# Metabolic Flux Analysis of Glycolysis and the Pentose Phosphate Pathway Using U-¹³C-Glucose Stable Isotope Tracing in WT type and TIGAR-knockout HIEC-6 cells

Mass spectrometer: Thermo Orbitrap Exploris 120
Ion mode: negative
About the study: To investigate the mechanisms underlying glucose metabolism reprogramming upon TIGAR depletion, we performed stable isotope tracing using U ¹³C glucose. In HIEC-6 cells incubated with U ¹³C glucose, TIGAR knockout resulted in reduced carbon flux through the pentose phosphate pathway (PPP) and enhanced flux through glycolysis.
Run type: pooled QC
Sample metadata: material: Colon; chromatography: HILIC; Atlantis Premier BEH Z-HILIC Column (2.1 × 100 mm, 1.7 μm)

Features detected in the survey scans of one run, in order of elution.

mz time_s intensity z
465.1123 197 4.2e4 1
461.0276 197 4.0e4 -
533.0005 197 4.0e4 -
1016.1996 197 3.9e4 -
737.0562 197 3.8e4 -
683.1046 197 3.7e4 -
857.1073 197 3.6e4 -
644.1358 197 3.6e4 -
783.2164 197 3.5e4 -
714.0119 197 3.4e4 1
845.1523 197 3.4e4 -
681.0502 197 3.4e4 -
463.0631 197 3.3e4 -
992.2840 197 3.2e4 -
897.0626 197 3.2e4 1
1038.1814 197 3.2e4 -
513.9723 197 3.0e4 1
457.0548 197 3.0e4 -
1026.2255 197 3.0e4 -
503.0358 197 2.9e4 -
876.0840 197 2.8e4 -
894.0853 197 2.7e4 -
725.0981 197 2.7e4 -
843.1612 197 2.7e4 -
455.0157 197 2.6e4 -
883.1908 197 2.6e4 -
767.2382 197 2.6e4 -
700.0033 197 2.5e4 -
454.9949 197 2.5e4 1
921.1459 197 2.4e4 1
957.0798 197 2.4e4 1
479.0365 197 2.3e4 -
662.1641 197 2.2e4 -
944.1236 197 2.2e4 1
695.0452 197 2.2e4 -
694.0069 197 2.2e4 -
942.1066 197 2.2e4 -
724.1006 197 2.2e4 -
719.0891 197 2.1e4 -
439.0415 197 1.6e5 1
